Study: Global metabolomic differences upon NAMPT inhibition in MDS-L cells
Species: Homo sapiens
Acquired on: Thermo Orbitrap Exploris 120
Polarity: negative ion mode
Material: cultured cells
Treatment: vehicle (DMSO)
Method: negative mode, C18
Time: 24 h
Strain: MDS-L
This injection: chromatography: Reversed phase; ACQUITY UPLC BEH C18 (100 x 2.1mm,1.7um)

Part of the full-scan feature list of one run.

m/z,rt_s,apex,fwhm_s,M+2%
363.185,132,8.0e4,8,-
385.260,132,6.9e4,2,-
217.123,132,6.9e4,3,-
101.061,132,5.6e4,2,-
702.597,132,5.6e4,4,-
352.202,132,3.1e5,9,-
361.278,132,1.7e5,12,-
387.294,132,1.2e5,7,-
349.215,132,8.0e4,1,-
217.108,132,6.4e4,10,-
426.188,132,2.6e5,20,-
405.304,132,2.4e5,5,-
611.402,132,1.6e5,7,-
136.863,132,1.4e5,5,-
413.166,132,1.2e5,8,-
405.286,132,8.5e4,9,-
384.178,132,8.2e4,3,-
687.578,132,7.0e4,6,-
309.207,132,6.4e4,4,-
520.394,132,3.9e5,10,-
391.289,132,2.3e5,13,-
450.297,132,1.1e5,9,-
354.203,132,1.0e5,20,-
253.217,132,8.4e4,8,-
387.275,132,7.6e4,7,-
169.087,132,6.7e4,5,-
223.020,132,6.1e4,1,-
677.449,132,5.9e4,5,-
301.166,132,5.8e4,4,-
134.035,132,5.7e4,4,-
327.254,132,5.3e4,2,-
433.263,132,4.5e4,3,-
248.582,132,4.4e4,3,-
430.871,133,3.8e5,2,-
311.223,133,2.9e5,2,-
426.877,133,2.6e5,1,-
432.868,133,2.4e5,1,-
464.850,133,1.7e5,2,-
421.299,133,1.6e5,11,-
488.895,133,1.6e5,2,-
617.482,133,1.4e5,13,-
474.879,133,1.4e5,1,-
316.908,133,1.4e5,1,-
412.173,133,1.3e5,3,-
201.906,133,7.9e4,5,-
165.041,133,7.6e4,4,-
393.313,133,6.7e4,9,-
71.014,133,5.9e4,4,-
359.171,133,5.2e4,2,-
269.212,133,3.5e5,2,-
318.905,133,1.6e5,2,-
490.892,133,1.4e5,2,-
121.944,133,7.9e4,8,-
427.190,133,7.4e4,2,-
199.098,133,6.2e4,2,-
471.264,133,3.0e5,15,-
299.223,133,1.7e5,2,-
447.171,133,1.4e5,8,-
466.847,133,1.3e5,2,-
447.236,133,1.1e5,5,-
497.168,133,9.2e4,8,-
790.558,133,8.8e4,5,-
580.361,133,6.1e4,8,-
731.569,134,3.7e5,2,-
303.181,134,3.6e5,1,-
641.358,134,2.9e5,3,-
293.153,134,2.6e5,1,-
342.153,134,2.6e5,2,-
145.051,134,2.0e5,2,-
419.283,134,1.8e5,2,-
155.874,134,1.6e5,9,-
355.153,134,1.4e5,2,-
132.900,134,1.3e5,3,-
353.228,134,1.3e5,1,-
397.093,134,1.2e5,1,-
521.220,134,1.2e5,11,-
506.137,134,1.0e5,4,-
601.450,134,9.8e4,2,-
137.892,134,9.2e4,7,-
738.508,134,7.4e4,7,-
407.167,134,6.3e4,2,-
501.111,134,6.2e4,2,-
367.269,134,5.9e4,3,-
623.348,134,3.4e5,2,-
420.152,134,2.9e5,15,-
841.502,134,1.5e5,2,-
169.834,134,1.2e5,4,-
411.234,134,1.2e5,6,-
615.502,134,7.2e4,2,-
369.266,134,5.1e4,3,-
160.936,134,2.5e5,5,-
766.539,134,2.4e5,18,-
513.435,134,1.9e5,2,-
349.055,134,1.8e5,2,-
424.273,134,8.5e4,3,-
307.205,134,6.8e4,3,-
153.869,134,6.5e4,8,-
523.217,134,5.0e4,3,-
408.269,134,2.0e5,14,-
746.513,134,1.5e5,15,-
379.244,134,1.1e5,8,-
421.182,134,1.0e5,2,-
448.167,134,1.0e5,8,-
343.177,134,7.7e4,15,-
590.339,134,7.1e4,19,-
136.863,135,2.2e5,2,-
397.254,135,2.1e5,7,-
469.293,135,2.0e5,6,-
479.118,135,2.0e5,10,-
451.291,135,1.8e5,9,-
119.947,135,1.7e5,14,-
724.486,135,1.5e5,2,-
586.992,135,9.9e4,1,-
157.872,135,6.4e4,4,-
221.082,135,5.4e4,2,-
117.020,135,4.2e4,2,-
867.518,135,3.4e5,2,-
253.142,135,2.9e5,2,-
467.232,135,2.3e5,16,-
611.037,135,1.7e5,2,-
764.524,135,1.5e5,4,-
404.292,135,1.5e5,12,-
472.267,135,9.4e4,4,-
498.263,135,7.5e4,4,-
269.249,135,6.1e4,11,-
573.492,135,5.3e4,2,-
503.209,135,4.8e4,2,-
579.412,135,1.3e5,2,-
478.347,135,1.2e5,1,-
409.262,135,1.1e5,6,-
913.582,135,1.1e5,3,-
438.253,135,9.1e4,11,-
78.959,135,6.4e4,6,-
417.211,135,4.6e4,8,-
450.272,135,2.7e5,1,-
516.391,135,2.0e5,1,-
342.173,135,1.9e5,14,-
130.931,135,1.5e5,1,-
463.166,135,1.3e5,2,-
724.988,135,1.2e5,2,-
711.981,135,1.0e5,7,-
95.025,135,1.0e5,2,-
369.259,135,9.3e4,6,-
889.572,135,8.9e4,6,-
96.009,135,5.6e4,2,-
284.268,136,1.2e5,16,-
388.155,136,1.1e5,2,-
253.217,136,1.0e5,3,-
618.485,136,7.9e4,4,-
477.344,136,3.7e5,2,-
307.200,136,1.7e5,3,-
403.138,136,8.9e4,7,-
501.110,136,6.4e4,5,-
481.115,136,5.3e4,2,-
525.201,136,3.8e5,23,-
83.025,136,3.0e5,2,-
817.502,136,1.2e5,2,-
698.471,136,1.1e5,3,-
163.040,136,1.0e5,5,-
102.957,136,7.7e4,6,-
327.254,137,3.9e5,2,-
473.385,137,3.7e5,44,-
96.970,137,3.7e5,8,-
469.282,137,3.1e5,26,-
441.263,137,2.5e5,27,-
588.342,137,1.5e5,24,-
563.249,137,1.4e5,7,-
699.478,137,1.3e5,5,-
527.253,137,1.3e5,10,-
313.165,137,1.2e5,2,-
711.479,137,1.2e5,3,-
383.280,137,1.0e5,2,-
242.176,137,9.2e4,2,-
583.186,137,9.0e4,1,-
685.965,137,8.9e4,2,-
545.264,137,8.7e4,1,-
495.318,137,8.4e4,4,-
441.253,137,8.1e4,6,-
779.517,137,8.0e4,4,-
489.269,137,7.0e4,7,-
299.149,137,6.7e4,17,-
239.165,137,6.6e4,4,-
612.331,137,4.5e4,2,-
775.549,137,1.6e5,4,-
549.290,137,1.1e5,23,-
149.945,137,7.2e4,4,-
74.025,137,6.2e4,6,-
423.145,137,4.8e4,4,-
332.174,137,4.2e4,2,-
308.198,137,9.3e4,12,-
241.108,137,8.1e4,2,-
344.170,137,7.2e4,3,-
422.151,137,7.2e4,7,-
587.239,137,6.7e4,5,-
301.129,137,6.4e4,1,-
413.231,137,6.1e4,6,-
381.241,137,6.0e4,4,-
687.578,137,5.1e4,2,-
487.419,137,4.8e4,1,-
256.846,137,4.5e4,2,-
